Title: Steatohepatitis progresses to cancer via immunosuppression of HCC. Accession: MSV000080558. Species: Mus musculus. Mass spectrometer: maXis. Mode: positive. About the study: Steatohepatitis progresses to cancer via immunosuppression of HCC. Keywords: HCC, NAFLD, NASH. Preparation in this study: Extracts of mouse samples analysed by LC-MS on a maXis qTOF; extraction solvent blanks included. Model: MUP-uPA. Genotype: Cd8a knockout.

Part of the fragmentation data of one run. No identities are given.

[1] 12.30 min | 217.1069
low abundance, 0-15%:
139.988 / 149.110 / 172.129 / 175.122 / 176.089 / 186.989
abundant, 50-100%:
217.105

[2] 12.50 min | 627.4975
low abundance, 0-15%:
146.097 / 216.993 / 233.160 / 247.165 / 280.231 / 317.213 / 318.210 / 319.225 / 346.259 / 347.172 / 355.074 / 358.329 / 365.310 / 383.326 / 401.340 / 451.290 / 584.204 / 607.471 / 607.626 / 608.503 / 609.494 / 610.447 / 623.471 / 624.476 / 624.556 / 624.651 / 625.254 / 625.325 / 625.638 / 625.911
less abundant, 15-50%:
115.087 / 366.305 / 625.431
abundant, 50-100%:
625.484 / 625.549 / 627.501

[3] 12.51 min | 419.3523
low abundance, 0-15%:
99.042 / 125.060 / 125.096 / 133.070 / 133.094 / 141.059 / 154.057 / 157.091 / 225.941 / 289.156 / 417.329
abundant, 50-100%:
153.056 / 419.358

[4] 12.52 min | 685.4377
low abundance, 0-15%:
84.081 / 117.067 / 165.162 / 183.041 / 187.160 / 233.152 / 297.273 / 309.202 / 312.348 / 341.305 / 348.362 / 377.279 / 380.754 / 382.181 / 403.227 / 427.300 / 433.262 / 529.709 / 538.676 / 563.504 / 625.421 / 636.960 / 644.439 / 666.593 / 681.612 / 682.426 / 682.495 / 682.647 / 683.413 / 683.515 / 683.557 / 683.671
abundant, 50-100%:
685.436

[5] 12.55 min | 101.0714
low abundance, 0-15%:
98.008
abundant, 50-100%:
101.071

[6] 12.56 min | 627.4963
low abundance, 0-15%:
115.091 / 179.106 / 233.154 / 247.171 / 303.201 / 318.212 / 330.282 / 346.254 / 347.304 / 357.301 / 365.317 / 366.310 / 608.454 / 609.493 / 610.478 / 624.463 / 624.633
less abundant, 15-50%:
625.555
abundant, 50-100%:
625.483 / 627.501

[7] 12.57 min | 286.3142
low abundance, 0-15%:
116.975 / 174.054 / 176.052 / 239.209 / 252.909 / 279.914
less abundant, 15-50%:
169.191 / 261.899
abundant, 50-100%:
286.311

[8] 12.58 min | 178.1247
low abundance, 0-15%:
120.040 / 120.955 / 145.093 / 161.057 / 162.131
less abundant, 15-50%:
119.052
abundant, 50-100%:
178.125

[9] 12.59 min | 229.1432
low abundance, 0-15%:
119.977 / 133.075 / 148.125 / 148.160 / 158.074 / 163.967 / 181.976 / 189.114 / 195.141 / 211.129
abundant, 50-100%:
229.145

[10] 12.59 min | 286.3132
low abundance, 0-15%:
113.135 / 115.963 / 204.124 / 210.897 / 220.880 / 234.159 / 261.894 / 263.895 / 264.897 / 279.911 / 284.303
abundant, 50-100%:
286.309

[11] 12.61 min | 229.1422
low abundance, 0-15%:
118.087 / 118.965 / 148.087 / 149.069 / 163.965 / 165.957 / 186.987 / 189.113 / 199.121
abundant, 50-100%:
229.143

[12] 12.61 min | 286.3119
low abundance, 0-15%:
113.056 / 115.968 / 137.094 / 161.113 / 220.879 / 227.129 / 230.119 / 233.903 / 235.897 / 240.934 / 256.897 / 281.896
less abundant, 15-50%:
85.102 / 261.897 / 279.914
abundant, 50-100%:
286.312

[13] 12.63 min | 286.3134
low abundance, 0-15%:
166.103 / 202.877 / 227.148 / 240.881 / 243.104 / 256.904 / 262.900 / 284.300
less abundant, 15-50%:
261.901
abundant, 50-100%:
286.314

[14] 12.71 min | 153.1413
low abundance, 0-15%:
109.061 / 112.087 / 124.083 / 125.107 / 134.096
abundant, 50-100%:
153.140

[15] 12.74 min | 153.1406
low abundance, 0-15%:
111.078 / 134.073 / 135.930 / 136.074
abundant, 50-100%:
153.142

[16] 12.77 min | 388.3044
low abundance, 0-15%:
197.109 / 235.241 / 237.081 / 260.050 / 261.256 / 326.133 / 329.169 / 339.197 / 353.772 / 369.284 / 386.254 / 386.392 / 388.299
less abundant, 15-50%:
107.068
abundant, 50-100%:
106.065

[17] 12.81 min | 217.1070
low abundance, 0-15%:
136.085 / 157.077 / 169.954 / 191.089 / 194.963
abundant, 50-100%:
217.110

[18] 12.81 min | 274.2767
low abundance, 0-15%:
189.112 / 227.126 / 230.141 / 256.268
abundant, 50-100%:
274.279

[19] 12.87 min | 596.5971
low abundance, 0-15%:
97.100 / 99.082 / 153.109 / 165.128 / 172.122 / 174.155 / 191.107 / 195.032 / 244.146 / 253.112 / 265.261 / 267.284 / 283.285 / 314.295 / 318.207 / 339.173 / 340.355 / 350.159 / 354.252 / 431.446 / 458.804 / 486.442 / 494.533 / 506.516 / 517.236 / 519.465 / 531.508 / 593.672 / 594.854
less abundant, 15-50%:
310.311 / 328.320 / 580.561 / 593.462 / 593.515 / 594.512
abundant, 50-100%:
596.604

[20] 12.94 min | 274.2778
low abundance, 0-15%:
88.075 / 155.863 / 161.095 / 162.045 / 192.114 / 204.990 / 248.100
abundant, 50-100%:
274.276

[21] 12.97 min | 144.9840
low abundance, 0-15%:
128.940 / 131.964 / 133.963
less abundant, 15-50%:
85.041 / 123.965
abundant, 50-100%:
121.967 / 144.985

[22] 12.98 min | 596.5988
low abundance, 0-15%:
101.073 / 117.094 / 142.941 / 149.095 / 150.136 / 187.153 / 226.070 / 233.170 / 234.099 / 250.255 / 264.280 / 267.040 / 280.314 / 282.276 / 283.283 / 292.311 / 297.257 / 303.172 / 310.303 / 315.300 / 317.734 / 329.333 / 338.167 / 490.774 / 492.550 / 525.359 / 577.472 / 593.382 / 593.456 / 594.590
less abundant, 15-50%:
153.105 / 328.328 / 593.520 / 594.488 / 594.518
abundant, 50-100%:
596.598

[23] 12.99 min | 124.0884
low abundance, 0-15%:
83.061
abundant, 50-100%:
124.088

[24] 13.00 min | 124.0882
low abundance, 0-15%:
123.055 / 123.093 / 123.965
less abundant, 15-50%:
124.041
abundant, 50-100%:
124.088

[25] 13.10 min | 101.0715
low abundance, 0-15%:
100.075
abundant, 50-100%:
101.071

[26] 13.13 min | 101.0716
low abundance, 0-15%:
98.005
abundant, 50-100%:
101.073

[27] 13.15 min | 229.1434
low abundance, 0-15%:
137.118 / 148.095 / 163.965 / 173.080 / 183.160 / 186.102 / 188.113 / 203.119
abundant, 50-100%:
229.143

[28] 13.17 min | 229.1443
low abundance, 0-15%:
118.969 / 119.980 / 182.116 / 186.985 / 210.086 / 211.127 / 212.124
abundant, 50-100%:
229.146

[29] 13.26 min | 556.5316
low abundance, 0-15%:
121.105 / 169.210 / 187.982 / 191.146 / 195.144 / 198.208 / 253.281 / 255.280 / 256.260 / 262.257 / 264.223 / 271.292 / 283.283 / 284.294 / 285.250 / 298.278 / 318.266 / 318.307 / 469.380 / 507.514 / 520.514 / 521.515 / 537.474 / 537.754 / 539.279 / 540.535 / 543.468 / 544.512
less abundant, 15-50%:
265.270 / 282.279 / 300.291 / 536.497 / 538.521 / 539.523
abundant, 50-100%:
264.272 / 556.537

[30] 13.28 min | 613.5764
low abundance, 0-15%:
81.071 / 111.117 / 120.090 / 134.107 / 135.120 / 137.130 / 155.112 / 161.135 / 163.148 / 173.139 / 175.155 / 181.142 / 199.009 / 205.191 / 217.194 / 230.201 / 241.232 / 243.217 / 251.135 / 255.209 / 298.268 / 310.319 / 340.269 / 393.366 / 395.365 / 434.377 / 473.462 / 571.503 / 593.528 / 595.525 / 610.486 / 611.450
less abundant, 15-50%:
147.118 / 149.131 / 611.502
abundant, 50-100%:
613.577
